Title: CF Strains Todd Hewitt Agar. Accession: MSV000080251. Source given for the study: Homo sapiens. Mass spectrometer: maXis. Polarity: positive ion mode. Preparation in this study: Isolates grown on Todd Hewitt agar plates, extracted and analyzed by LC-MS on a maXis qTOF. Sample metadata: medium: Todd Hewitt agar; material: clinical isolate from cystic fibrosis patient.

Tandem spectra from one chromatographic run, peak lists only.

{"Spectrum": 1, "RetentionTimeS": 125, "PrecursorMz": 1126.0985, "mz": [205.096, 188.071, 206.099, 189.071, 922.007, 137.042, 264.148, 923.027, 229.138, 681.312, 146.058, 493.091, 862.817, 147.820, 509.779, 467.214, 251.109, 203.148, 374.207, 253.040, 477.218, 175.120, 340.174, 366.141, 510.663, 527.242, 234.088, 318.166], "intensity": [100, 98, 23, 13, 12, 12, 11, 11, 10, 10, 9, 9, 9, 8, 8, 8, 8, 8, 8, 7, 7, 7, 7, 7, 7, 7, 7, 7]}

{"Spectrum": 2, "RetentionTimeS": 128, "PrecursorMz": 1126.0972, "mz": [205.095, 188.070, 922.007, 206.100, 189.072, 817.729, 205.130, 146.062, 825.781, 80.999, 206.150, 361.201, 429.173, 638.201, 440.260, 610.162, 279.124, 602.264, 1091.465, 175.113, 300.063, 555.214, 570.294, 609.307, 712.194, 763.435, 496.167, 636.725], "intensity": [100, 84, 48, 21, 19, 13, 13, 12, 12, 12, 11, 11, 11, 11, 11, 11, 11, 11, 11, 10, 10, 10, 10, 10, 10, 10, 9, 9]}

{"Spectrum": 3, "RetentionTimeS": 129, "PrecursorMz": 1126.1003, "mz": [205.097, 188.070, 922.011, 206.100, 165.064, 190.074, 490.877, 228.095, 279.135, 439.251, 189.073, 454.247, 549.230, 923.025, 87.933, 160.071, 407.195, 188.040, 923.967, 287.195, 388.285, 463.201, 721.654, 773.195, 146.060, 478.248, 109.095, 231.168], "intensity": [100, 43, 26, 19, 8, 7, 7, 7, 7, 7, 6, 6, 6, 6, 6, 6, 6, 6, 6, 6, 6, 6, 5, 5, 5, 5, 5, 5]}

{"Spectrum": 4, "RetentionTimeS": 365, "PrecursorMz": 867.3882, "mz": [453.169, 454.173, 437.191, 438.196, 455.167, 439.198, 740.319, 433.856, 436.842, 219.027, 545.374, 393.059, 396.744, 437.273, 453.262, 102.065, 369.809, 455.340, 638.377, 525.226, 519.868, 142.885, 169.018, 359.322, 542.949, 151.003, 393.330, 89.060], "intensity": [100, 58, 55, 27, 16, 5, 5, 5, 5, 5, 5, 5, 5, 5, 4, 4, 4, 4, 4, 4, 4, 4, 4, 4, 4, 4, 4, 4]}

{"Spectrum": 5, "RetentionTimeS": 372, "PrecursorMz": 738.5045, "mz": [437.192, 438.198, 439.211, 738.505, 325.150, 236.090, 208.966, 221.923, 581.171, 436.149, 280.160, 549.488, 484.302, 366.845, 607.641, 133.137, 219.121, 300.084, 421.009, 443.168, 644.010, 646.879, 109.101, 253.132, 437.247, 519.977, 675.012, 90.001], "intensity": [100, 50, 26, 20, 13, 12, 11, 10, 10, 10, 9, 9, 9, 8, 8, 8, 8, 8, 8, 8, 8, 8, 8, 8, 8, 8, 8, 7]}

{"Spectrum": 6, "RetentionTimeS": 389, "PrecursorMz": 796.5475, "mz": [796.546, 461.182, 166.980, 781.731, 102.055, 255.220, 135.004, 169.135, 538.184, 393.130, 277.154, 151.011, 169.016, 573.328, 545.584, 620.795, 612.856, 437.200, 759.026, 248.006, 258.930, 671.025, 695.504, 140.067, 96.102, 607.327, 467.949, 585.722], "intensity": [100, 37, 35, 32, 31, 31, 31, 30, 30, 29, 28, 27, 27, 27, 25, 25, 24, 24, 24, 23, 23, 23, 23, 22, 22, 22, 22, 21]}

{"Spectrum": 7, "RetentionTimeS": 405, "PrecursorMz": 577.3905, "mz": [577.390, 191.111, 116.071, 86.095, 121.102, 255.106, 445.187, 307.202, 48.971, 449.227, 500.165, 270.188, 376.981, 162.130, 565.283, 461.213, 485.176, 280.173, 354.987, 453.027, 278.101, 374.169, 533.302, 374.842, 192.982, 561.377, 271.081, 112.051], "intensity": [100, 13, 11, 11, 11, 11, 11, 11, 10, 9, 9, 9, 9, 9, 9, 9, 9, 8, 8, 8, 8, 8, 8, 8, 8, 8, 8, 7]}

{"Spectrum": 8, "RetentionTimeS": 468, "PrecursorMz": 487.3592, "mz": [290.871, 163.025, 187.017, 293.059, 112.084, 109.099, 136.073, 153.089, 176.066, 317.326, 312.180, 314.182, 370.769, 403.265, 446.988, 485.338, 202.989, 262.922, 355.984, 318.205, 324.713, 345.197, 351.128, 446.270, 199.127, 203.040, 136.930, 412.151], "intensity": [100, 93, 93, 92, 91, 87, 87, 85, 84, 81, 73, 73, 72, 72, 72, 71, 68, 67, 67, 64, 64, 64, 64, 60, 59, 59, 56, 56]}

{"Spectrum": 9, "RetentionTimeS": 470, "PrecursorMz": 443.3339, "mz": [443.332, 284.268, 355.755, 133.102, 340.329, 199.139, 97.098, 135.004, 240.127, 101.117, 284.687, 347.247, 393.985, 399.235, 350.968, 123.075, 184.948, 325.136, 115.956, 312.303, 344.710, 356.930, 297.977, 147.113, 424.176, 400.241, 235.120, 441.233], "intensity": [100, 14, 12, 12, 12, 11, 11, 11, 10, 10, 9, 9, 9, 9, 9, 8, 8, 8, 8, 8, 8, 8, 8, 7, 7, 7, 7, 7]}

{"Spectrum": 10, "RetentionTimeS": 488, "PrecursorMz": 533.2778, "mz": [533.279, 531.384, 433.153, 151.152, 531.329, 265.021, 335.341, 385.958, 244.916, 487.189, 498.366, 212.096, 83.021, 449.312, 127.081, 335.909, 232.124, 307.795, 319.134, 473.353, 208.897, 432.734, 184.975, 366.952, 391.271, 432.697, 348.986, 433.247], "intensity": [100, 9, 5, 5, 5, 4, 4, 4, 4, 4, 4, 4, 4, 4, 4, 4, 4, 4, 4, 4, 4, 4, 4, 4, 4, 4, 4, 4]}

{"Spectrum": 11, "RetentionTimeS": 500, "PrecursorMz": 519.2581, "mz": [519.259, 363.170, 101.071, 307.107, 189.162, 136.006, 361.836, 357.260, 91.007, 277.915, 251.130, 462.208, 251.047, 283.260, 308.109, 516.393, 517.491, 368.049, 433.483, 282.942, 149.019, 252.917, 375.277, 123.956, 344.344, 404.211, 511.049, 364.162], "intensity": [100, 17, 14, 13, 11, 11, 11, 10, 9, 9, 9, 9, 8, 8, 8, 8, 8, 8, 8, 7, 7, 7, 7, 7, 7, 7, 7, 6]}

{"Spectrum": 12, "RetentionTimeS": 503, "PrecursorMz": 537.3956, "mz": [497.280, 498.284, 441.218, 307.105, 363.167, 420.243, 308.112, 476.307, 66.944, 72.915, 537.395, 99.985, 256.260, 482.300, 181.062, 353.266, 192.042, 499.281, 499.712, 124.049, 311.300, 353.225, 463.432, 535.242, 442.248, 285.284, 207.060, 209.084], "intensity": [100, 64, 24, 16, 16, 14, 13, 12, 11, 11, 11, 10, 10, 10, 10, 10, 10, 10, 10, 9, 9, 9, 9, 9, 9, 9, 9, 9]}

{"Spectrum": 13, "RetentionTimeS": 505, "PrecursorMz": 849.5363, "mz": [519.258, 520.264, 521.295, 486.150, 247.165, 401.351, 535.127, 350.265, 469.197, 524.115, 502.698, 203.120, 353.264, 517.361, 296.366, 459.111, 134.990, 284.090, 445.112, 549.496, 399.223, 497.289, 281.136, 485.129, 568.270, 363.199, 268.098, 504.210], "intensity": [100, 43, 12, 11, 10, 10, 10, 10, 9, 9, 9, 9, 8, 8, 8, 8, 8, 8, 8, 8, 8, 8, 7, 7, 7, 7, 7, 7]}

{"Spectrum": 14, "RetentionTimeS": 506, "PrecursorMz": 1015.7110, "mz": [686.440, 685.441, 685.532, 687.464, 547.508, 591.843, 620.186, 544.298, 113.097, 648.472, 260.946, 299.052, 520.285, 681.270, 785.476, 538.484, 556.850, 216.107, 490.172, 686.062, 692.628, 140.072, 684.792, 308.297, 427.281, 537.410, 1011.630, 348.284], "intensity": [100, 84, 25, 22, 16, 15, 15, 14, 14, 13, 13, 13, 12, 12, 12, 12, 12, 11, 11, 11, 11, 10, 10, 10, 10, 9, 9, 9]}

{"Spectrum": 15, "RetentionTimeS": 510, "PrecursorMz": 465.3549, "mz": [465.354, 368.351, 353.232, 354.234, 353.270, 102.091, 165.172, 135.008, 321.190, 333.008, 138.900, 267.015, 325.268, 434.162, 463.363, 387.212, 422.507, 175.881, 181.097, 462.970, 213.880, 297.905, 185.887, 303.950, 345.231, 275.142, 313.126, 457.762], "intensity": [100, 10, 10, 5, 5, 4, 4, 4, 4, 4, 4, 4, 4, 4, 4, 4, 4, 4, 4, 3, 3, 3, 3, 3, 3, 3, 3, 3]}

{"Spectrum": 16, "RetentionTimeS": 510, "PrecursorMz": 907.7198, "mz": [465.354, 466.360, 353.263, 145.083, 99.083, 124.093, 568.194, 417.029, 415.277, 242.287, 367.115, 355.864, 374.019, 335.253, 573.904, 681.166, 355.215, 438.202, 497.266, 904.899, 358.772, 740.476, 247.158, 866.294, 467.362, 528.831, 694.775, 273.062], "intensity": [100, 26, 18, 17, 16, 15, 14, 14, 13, 13, 13, 12, 12, 12, 12, 12, 12, 12, 12, 12, 11, 11, 11, 11, 10, 10, 10, 10]}

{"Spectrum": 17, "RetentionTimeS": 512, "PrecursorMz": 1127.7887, "mz": [465.354, 466.365, 313.275, 311.232, 131.035, 354.274, 423.729, 551.510, 196.095, 368.144, 607.562, 412.442, 463.971, 547.475, 467.369, 549.514, 549.430, 660.934, 562.446, 176.060, 306.165, 473.249, 562.493, 564.499, 247.120, 469.227, 1048.261, 580.535], "intensity": [100, 16, 14, 13, 12, 12, 12, 11, 11, 11, 11, 11, 10, 10, 10, 10, 10, 10, 10, 9, 9, 9, 9, 9, 9, 9, 9, 9]}

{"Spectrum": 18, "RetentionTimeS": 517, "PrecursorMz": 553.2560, "mz": [553.256, 419.182, 278.864, 550.623, 188.957, 163.114, 382.155, 417.911, 177.125, 478.483, 511.130, 77.037, 151.094, 121.006, 327.207, 528.955, 321.276, 420.183, 243.280, 513.768, 303.229, 154.050, 202.152, 456.245, 212.919, 191.873, 283.869, 284.117], "intensity": [100, 21, 18, 16, 16, 15, 13, 13, 13, 13, 13, 12, 12, 12, 11, 10, 10, 10, 9, 9, 9, 8, 8, 8, 8, 8, 8, 8]}

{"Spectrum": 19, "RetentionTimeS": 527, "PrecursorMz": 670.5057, "mz": [283.259, 325.274, 133.087, 265.251, 107.084, 135.115, 534.491, 203.123, 350.318, 495.425, 417.026, 95.047, 165.167, 561.345, 577.822, 135.003, 350.245, 481.690, 284.262, 304.966, 432.268, 83.050, 251.241, 348.259, 123.115, 452.724, 440.253, 611.411], "intensity": [100, 70, 18, 17, 14, 14, 14, 14, 14, 13, 13, 12, 12, 12, 12, 12, 12, 12, 11, 11, 11, 11, 11, 11, 11, 11, 11, 11]}

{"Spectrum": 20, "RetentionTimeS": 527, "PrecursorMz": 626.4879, "mz": [283.262, 284.265, 117.078, 367.314, 145.181, 244.158, 608.309, 133.082, 265.109, 483.310, 151.143, 368.305, 157.125, 397.248, 313.281, 447.364, 485.309, 189.122, 206.245, 369.309, 152.944, 221.139, 508.393, 370.116, 135.002, 174.138, 370.323, 344.235], "intensity": [100, 25, 18, 16, 16, 14, 14, 13, 13, 13, 12, 12, 12, 12, 12, 12, 12, 11, 11, 11, 11, 11, 11, 10, 10, 10, 10, 10]}

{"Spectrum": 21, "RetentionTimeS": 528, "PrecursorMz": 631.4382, "mz": [631.440, 513.164, 101.094, 176.063, 184.892, 438.286, 628.414, 628.910, 417.107, 244.845, 461.355, 112.084, 221.151, 271.229, 590.901, 311.121, 197.188, 449.801, 329.203, 173.017, 415.282, 447.296, 200.099, 285.281, 419.856, 545.528, 283.260, 286.851], "intensity": [100, 6, 6, 6, 6, 5, 5, 5, 5, 5, 5, 5, 5, 5, 5, 5, 5, 5, 4, 4, 4, 4, 4, 4, 4, 4, 4, 4]}

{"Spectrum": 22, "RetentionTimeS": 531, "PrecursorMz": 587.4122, "mz": [587.413, 459.324, 188.930, 542.787, 422.998, 449.147, 357.245, 134.999, 285.271, 542.005, 239.152, 386.790, 244.130, 334.951, 187.784, 305.098, 497.014, 219.101, 135.082, 375.289, 585.366, 253.189, 435.398, 552.482, 149.016, 270.045, 584.400, 283.256], "intensity": [100, 8, 7, 7, 7, 7, 7, 7, 7, 6, 6, 6, 6, 6, 6, 6, 6, 5, 5, 5, 5, 5, 5, 5, 5, 5, 5, 4]}

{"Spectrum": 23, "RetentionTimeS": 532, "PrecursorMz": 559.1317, "mz": [559.131, 557.367, 223.067, 334.362, 300.066, 373.105, 556.447, 250.155, 437.071, 176.108, 176.005, 357.133, 265.850, 186.883, 345.327, 125.056, 357.065, 355.242, 484.770, 173.074, 289.155, 176.066, 458.327, 226.058, 446.169, 461.294, 540.876, 262.107], "intensity": [100, 10, 9, 8, 8, 8, 8, 7, 7, 7, 7, 7, 7, 7, 7, 6, 6, 6, 6, 6, 6, 6, 6, 6, 6, 6, 6, 5]}

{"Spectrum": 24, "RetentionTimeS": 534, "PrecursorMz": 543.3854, "mz": [543.387, 540.519, 283.265, 311.294, 327.916, 285.267, 184.932, 284.815, 423.026, 137.139, 175.030, 343.924, 225.064, 419.346, 157.082, 149.024, 256.265, 314.080, 395.375, 161.021, 357.076, 541.524, 330.180, 302.994, 503.300, 411.780, 287.142, 526.680], "intensity": [100, 15, 12, 11, 11, 11, 11, 11, 10, 10, 10, 9, 9, 9, 9, 9, 9, 9, 9, 8, 8, 8, 8, 8, 8, 8, 7, 7]}

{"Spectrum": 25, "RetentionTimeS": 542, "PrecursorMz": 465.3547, "mz": [465.355, 353.225, 121.102, 150.132, 133.086, 86.091, 132.102, 125.105, 264.193, 388.359, 463.289, 269.963, 320.332, 285.005, 354.230, 433.367, 135.001, 460.745, 419.330, 316.975, 407.363, 313.203, 238.172, 407.391, 463.710, 280.699, 116.046, 204.024], "intensity": [100, 24, 8, 6, 6, 6, 6, 6, 6, 6, 6, 6, 6, 5, 5, 5, 5, 5, 5, 4, 4, 4, 4, 4, 4, 4, 4, 4]}

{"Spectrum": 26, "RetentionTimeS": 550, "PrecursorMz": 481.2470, "mz": [481.249, 275.073, 425.179, 175.112, 462.277, 460.339, 227.091, 292.087, 448.330, 137.102, 235.047, 426.188, 463.325, 255.236, 276.267, 399.179, 381.301, 428.510, 444.378, 202.833, 213.122, 465.227, 479.266, 204.058, 142.945, 213.041, 309.125, 365.172], "intensity": [100, 15, 14, 14, 12, 11, 11, 11, 9, 9, 9, 8, 8, 8, 8, 8, 7, 7, 7, 7, 7, 7, 7, 6, 6, 6, 6, 6]}

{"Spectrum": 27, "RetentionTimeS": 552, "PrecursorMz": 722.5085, "mz": [685.437, 164.010, 686.438, 679.466, 722.511, 325.274, 325.315, 98.982, 133.109, 370.280, 414.277, 665.482, 184.070, 296.264, 185.070, 683.098, 549.412, 326.273, 684.491, 195.147, 269.212, 673.267, 460.693, 532.133, 199.203, 553.347, 98.108, 120.969], "intensity": [100, 43, 21, 18, 16, 13, 12, 12, 11, 11, 11, 11, 11, 11, 10, 10, 10, 10, 10, 10, 10, 10, 9, 9, 9, 9, 9, 9]}

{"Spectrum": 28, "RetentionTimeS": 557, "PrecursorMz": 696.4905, "mz": [325.272, 376.261, 696.493, 523.471, 653.456, 559.508, 382.297, 524.473, 153.971, 233.180, 115.076, 360.253, 533.494, 251.253, 560.507, 251.231, 591.727, 244.173, 340.291, 534.505, 272.172, 93.066, 117.087, 191.177, 244.994, 301.131, 421.204, 525.466], "intensity": [100, 52, 35, 31, 25, 21, 16, 16, 15, 15, 12, 12, 12, 11, 11, 11, 11, 11, 11, 11, 10, 10, 10, 10, 10, 10, 10, 10]}

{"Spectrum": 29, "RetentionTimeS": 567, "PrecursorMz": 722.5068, "mz": [685.435, 686.439, 325.273, 722.504, 184.073, 311.291, 577.508, 326.275, 719.473, 164.010, 537.484, 641.435, 495.263, 570.162, 157.100, 214.940, 252.238, 258.163, 718.469, 202.211, 656.317, 233.170, 429.235, 327.276, 117.092, 195.003, 549.478, 719.631], "intensity": [100, 22, 16, 14, 13, 12, 12, 11, 10, 10, 8, 7, 7, 7, 7, 7, 7, 7, 7, 6, 6, 6, 6, 6, 6, 6, 6, 6]}

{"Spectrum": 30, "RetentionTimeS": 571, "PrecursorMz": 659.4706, "mz": [659.470, 495.271, 551.331, 607.391, 171.100, 607.450, 312.233, 439.202, 339.145, 655.182, 306.955, 326.924, 597.336, 608.367, 496.269, 311.177, 326.266, 449.902, 578.180, 135.112, 507.331, 237.219, 250.246, 311.251, 419.245, 313.267, 461.303, 639.790], "intensity": [100, 17, 16, 15, 8, 8, 5, 5, 4, 4, 4, 4, 4, 4, 4, 4, 4, 4, 4, 4, 4, 4, 4, 4, 4, 4, 4, 4]}

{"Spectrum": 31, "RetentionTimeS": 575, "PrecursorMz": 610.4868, "mz": [311.293, 312.298, 265.248, 311.332, 107.972, 331.178, 474.898, 608.504, 521.388, 125.134, 594.478, 313.309, 178.119, 180.832, 301.187, 381.907, 435.282, 109.099, 497.289, 608.435, 184.889, 339.284, 558.151, 588.733, 205.253, 453.409, 467.287, 567.380], "intensity": [100, 17, 11, 11, 10, 10, 10, 9, 8, 8, 8, 8, 8, 8, 8, 8, 8, 7, 7, 7, 7, 7, 7, 7, 7, 7, 7, 7]}

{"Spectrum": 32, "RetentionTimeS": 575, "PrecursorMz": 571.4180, "mz": [571.418, 568.561, 552.646, 233.948, 480.769, 283.263, 451.387, 255.130, 437.786, 199.119, 417.240, 133.096, 284.305, 555.027, 339.039, 207.171, 237.020, 306.997, 311.289, 177.130, 467.386, 313.333, 375.300, 527.342, 358.298, 87.055, 312.294, 313.143], "intensity": [100, 5, 5, 4, 4, 4, 4, 4, 4, 3, 3, 3, 3, 3, 3, 3, 3, 3, 3, 3, 3, 3, 3, 3, 3, 3, 3, 3]}

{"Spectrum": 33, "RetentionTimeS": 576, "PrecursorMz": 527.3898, "mz": [527.391, 243.118, 137.095, 163.088, 258.291, 506.055, 341.675, 176.039, 228.925, 162.047, 181.153, 522.173, 192.132, 295.925, 395.150, 445.292, 525.472, 184.885, 134.999, 413.226, 439.280, 524.160, 127.081, 449.480, 239.176, 249.222, 211.040, 487.298], "intensity": [100, 5, 4, 4, 4, 4, 4, 4, 4, 4, 4, 4, 3, 3, 3, 3, 3, 3, 3, 3, 3, 3, 3, 3, 3, 3, 3, 3]}

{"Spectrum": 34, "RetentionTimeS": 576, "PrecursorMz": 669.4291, "mz": [669.423, 350.250, 117.093, 138.989, 325.273, 294.282, 121.103, 285.237, 145.080, 227.118, 436.946, 501.549, 88.048, 403.253, 99.083, 475.323, 398.215, 492.221, 537.534, 318.712, 654.462, 273.193, 289.909, 197.121, 200.127, 262.167, 287.178, 666.296], "intensity": [100, 36, 27, 19, 18, 18, 17, 17, 16, 16, 15, 15, 15, 15, 14, 14, 14, 14, 14, 13, 13, 13, 13, 12, 12, 12, 12, 12]}

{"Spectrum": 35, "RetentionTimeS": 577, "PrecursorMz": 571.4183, "mz": [571.417, 568.566, 227.058, 273.190, 121.100, 133.084, 432.152, 281.133, 417.439, 261.126, 568.862, 459.252, 569.245, 569.379, 284.828, 527.376, 283.903, 400.205, 199.091, 449.801, 470.373, 411.280, 471.413, 311.110, 313.348, 162.047, 251.137, 265.180], "intensity": [100, 14, 10, 9, 8, 8, 7, 7, 7, 7, 7, 7, 7, 7, 7, 7, 7, 7, 7, 7, 6, 6, 6, 6, 6, 5, 5, 5]}

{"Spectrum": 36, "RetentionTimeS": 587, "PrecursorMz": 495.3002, "mz": [495.298, 80.947, 377.653, 354.115, 322.267, 181.054, 493.545, 175.036, 212.232, 281.136, 441.813, 184.889, 259.311, 310.826, 493.510, 284.808, 107.084, 346.791, 437.337, 263.170, 437.287, 287.832, 324.237, 265.141, 149.041, 254.291, 268.300, 493.205], "intensity": [100, 12, 11, 11, 10, 10, 10, 10, 9, 9, 9, 9, 9, 9, 9, 8, 8, 8, 8, 8, 8, 7, 7, 7, 7, 7, 7, 7]}

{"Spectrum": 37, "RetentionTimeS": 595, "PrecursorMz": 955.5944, "mz": [955.594, 341.293, 734.435, 313.281, 253.217, 670.304, 243.934, 284.814, 325.265, 235.199, 571.768, 565.505, 785.520, 123.114, 617.278, 797.455, 882.554, 313.305, 685.373, 732.502, 421.131, 685.440, 951.523, 314.281, 768.271, 274.176, 805.423, 953.663], "intensity": [100, 20, 15, 14, 14, 14, 13, 13, 13, 13, 13, 13, 13, 12, 12, 12, 12, 12, 12, 12, 11, 11, 11, 11, 11, 10, 10, 10]}

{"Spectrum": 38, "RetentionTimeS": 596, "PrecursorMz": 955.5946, "mz": [955.599, 276.155, 592.516, 784.518, 788.515, 87.044, 556.977, 313.277, 472.242, 339.284, 686.797, 293.182, 685.378, 797.399, 591.174, 841.601, 601.517, 716.542, 287.953, 789.531, 235.199, 486.711, 757.625, 786.541, 302.831, 327.898, 353.805, 648.007], "intensity": [100, 23, 23, 19, 19, 16, 16, 15, 15, 15, 14, 13, 13, 13, 12, 12, 12, 11, 11, 11, 11, 11, 11, 11, 11, 11, 11, 10]}

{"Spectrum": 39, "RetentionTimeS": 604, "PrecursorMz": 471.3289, "mz": [471.328, 469.391, 118.089, 163.904, 427.306, 155.076, 253.069, 395.198, 343.228, 427.396, 469.180, 184.891, 212.977], "intensity": [100, 22, 17, 14, 14, 13, 12, 10, 9, 9, 8, 8, 5]}

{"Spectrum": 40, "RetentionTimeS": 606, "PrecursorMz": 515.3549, "mz": [513.414, 256.265, 515.358, 284.272, 283.259, 257.263, 176.142, 513.498, 102.095, 361.163, 101.059, 237.139, 206.942, 103.084, 200.859, 470.312, 472.794, 495.397, 285.244, 273.081, 287.235, 381.786, 257.215, 333.280, 143.019, 190.900, 383.337, 400.169], "intensity": [100, 34, 28, 25, 20, 17, 16, 15, 15, 14, 14, 13, 13, 13, 13, 13, 13, 13, 12, 12, 12, 12, 11, 11, 11, 11, 11, 11]}

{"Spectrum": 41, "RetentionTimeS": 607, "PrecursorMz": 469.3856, "mz": [469.386, 343.231, 270.237, 281.192, 210.111, 297.983, 289.125, 184.886, 205.196, 193.189, 270.286, 234.027, 173.977, 149.135, 355.313, 437.092, 184.133, 97.100, 134.999, 467.359, 431.933, 198.178, 311.289, 427.290, 336.992, 154.094, 369.244, 450.336], "intensity": [100, 13, 12, 12, 11, 10, 10, 9, 9, 9, 9, 9, 8, 8, 8, 8, 8, 7, 7, 7, 7, 7, 7, 7, 6, 6, 6, 6]}

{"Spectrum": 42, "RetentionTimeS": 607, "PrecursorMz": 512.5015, "mz": [512.496, 313.276, 257.211, 257.269, 277.216, 344.319, 133.087, 236.946, 469.787, 283.283, 465.334, 107.966, 203.066, 490.793, 313.305, 509.549, 256.123, 176.071, 256.266, 258.217, 285.818, 287.178, 342.904, 359.296, 381.305, 400.853, 453.819, 510.326], "intensity": [100, 40, 35, 30, 28, 28, 27, 26, 26, 25, 25, 24, 24, 24, 23, 23, 23, 23, 23, 22, 22, 22, 22, 22, 22, 22, 22, 22]}

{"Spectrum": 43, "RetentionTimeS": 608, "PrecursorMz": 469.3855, "mz": [469.385, 132.104, 137.135, 149.989, 393.836, 284.281, 254.243, 67.022, 376.290, 428.305, 408.973, 209.150, 252.237, 302.136, 365.312, 397.287, 428.239, 119.083, 170.939, 163.904, 231.818, 104.910, 326.280, 451.404, 184.886, 431.321, 467.351, 210.183], "intensity": [100, 10, 10, 9, 9, 9, 9, 8, 8, 8, 8, 8, 8, 8, 8, 7, 7, 7, 7, 7, 7, 7, 7, 7, 6, 6, 6, 6]}

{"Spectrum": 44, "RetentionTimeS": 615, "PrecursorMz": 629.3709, "mz": [629.375, 533.086, 111.082, 439.393, 207.990, 601.545, 533.320, 216.920, 298.207, 502.355, 168.985, 360.185, 474.300, 227.132, 614.520, 311.292, 589.273, 146.910, 162.044, 297.294, 138.060, 383.330, 286.810, 561.494, 167.070, 627.414, 121.082, 135.006], "intensity": [100, 13, 13, 12, 11, 11, 11, 11, 11, 11, 10, 10, 10, 10, 10, 9, 9, 9, 9, 9, 9, 9, 9, 9, 9, 8, 8, 8]}

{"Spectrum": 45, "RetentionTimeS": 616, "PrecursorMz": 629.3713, "mz": [629.367, 191.105, 376.267, 312.036, 389.301, 150.135, 526.474, 319.130, 231.023, 254.240, 572.742, 131.926, 614.904, 418.251, 427.884, 475.278, 485.263, 627.453, 295.220, 154.084, 242.288, 359.028, 475.317, 481.086, 209.130, 227.954, 585.482, 184.886], "intensity": [100, 15, 11, 11, 11, 10, 10, 10, 10, 10, 10, 9, 9, 9, 9, 9, 9, 9, 9, 9, 9, 8, 8, 8, 8, 8, 8, 8]}

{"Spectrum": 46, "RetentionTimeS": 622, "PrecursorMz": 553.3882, "mz": [553.388, 551.405, 551.638, 550.628, 184.889, 401.670, 185.885, 135.011, 232.852, 367.005, 161.129, 534.492, 161.079, 364.891, 429.787, 90.975, 87.044, 495.309, 233.225, 467.798, 97.063, 530.346, 162.047, 249.131, 282.270, 384.740, 550.270, 190.900], "intensity": [100, 38, 17, 16, 14, 13, 12, 11, 11, 11, 11, 11, 11, 11, 11, 11, 10, 10, 10, 10, 10, 10, 10, 10, 9, 9, 9, 9]}

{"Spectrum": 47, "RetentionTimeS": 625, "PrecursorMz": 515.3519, "mz": [515.353, 256.264, 363.176, 513.402, 257.258, 284.260, 512.502, 364.192, 194.088, 342.774, 364.165, 426.845, 258.270, 190.902, 469.285, 262.847, 311.291, 307.112, 154.077, 228.230, 393.239, 251.043, 512.404, 513.334, 76.030, 513.513, 399.274, 309.212], "intensity": [100, 35, 32, 32, 27, 23, 21, 16, 16, 15, 15, 15, 14, 14, 14, 13, 13, 13, 12, 12, 12, 12, 12, 12, 12, 12, 12, 11]}

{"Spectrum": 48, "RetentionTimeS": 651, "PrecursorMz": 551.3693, "mz": [551.373, 176.060, 421.388, 460.539, 119.083, 288.095, 87.049, 175.028, 151.835, 312.050, 238.181, 253.135, 200.949, 230.120, 303.118, 343.128, 315.000, 145.008, 435.041, 454.319, 190.924, 227.951, 364.109, 283.119, 344.134, 436.921, 464.425, 510.399], "intensity": [100, 68, 51, 49, 47, 46, 45, 45, 43, 43, 43, 43, 41, 40, 40, 38, 37, 36, 36, 36, 35, 35, 35, 34, 34, 34, 34, 34]}

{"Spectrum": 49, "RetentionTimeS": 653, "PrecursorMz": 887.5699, "mz": [887.570, 541.469, 313.283, 206.145, 353.124, 285.236, 146.051, 372.310, 430.983, 523.465, 286.235, 720.981, 586.907, 96.920, 135.006, 524.481, 885.235, 257.165, 323.178, 581.089, 636.395, 884.634, 808.767, 447.275, 631.325, 696.227, 827.691, 216.914], "intensity": [100, 5, 5, 5, 5, 5, 4, 4, 4, 4, 4, 4, 4, 4, 4, 4, 4, 4, 4, 4, 4, 4, 4, 4, 4, 4, 4, 4]}

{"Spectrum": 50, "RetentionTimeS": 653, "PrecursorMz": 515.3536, "mz": [515.356, 256.265, 469.317, 512.495, 135.073, 283.264, 74.030, 259.126, 513.506, 153.823, 252.882, 327.812, 194.887, 479.375, 256.193, 257.270, 284.268, 470.326, 474.461, 210.117, 143.014, 190.911, 237.069, 513.409, 497.200, 427.265, 188.068, 274.272], "intensity": [100, 43, 27, 25, 23, 22, 19, 18, 16, 16, 16, 14, 14, 14, 14, 14, 14, 14, 14, 14, 13, 13, 13, 13, 13, 13, 12, 12]}

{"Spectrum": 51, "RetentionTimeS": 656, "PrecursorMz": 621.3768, "mz": [313.179, 553.385, 619.366, 554.397, 555.394, 263.199, 314.184, 273.193, 619.444, 550.844, 544.855, 473.842, 371.325, 553.492, 574.363, 451.231, 466.716, 545.486, 312.170, 273.019, 312.040, 618.907, 559.749, 617.901, 621.380, 578.992, 176.061, 315.176], "intensity": [100, 88, 51, 39, 21, 14, 13, 13, 13, 11, 11, 10, 10, 10, 10, 9, 9, 9, 9, 9, 9, 9, 9, 9, 9, 8, 8, 8]}
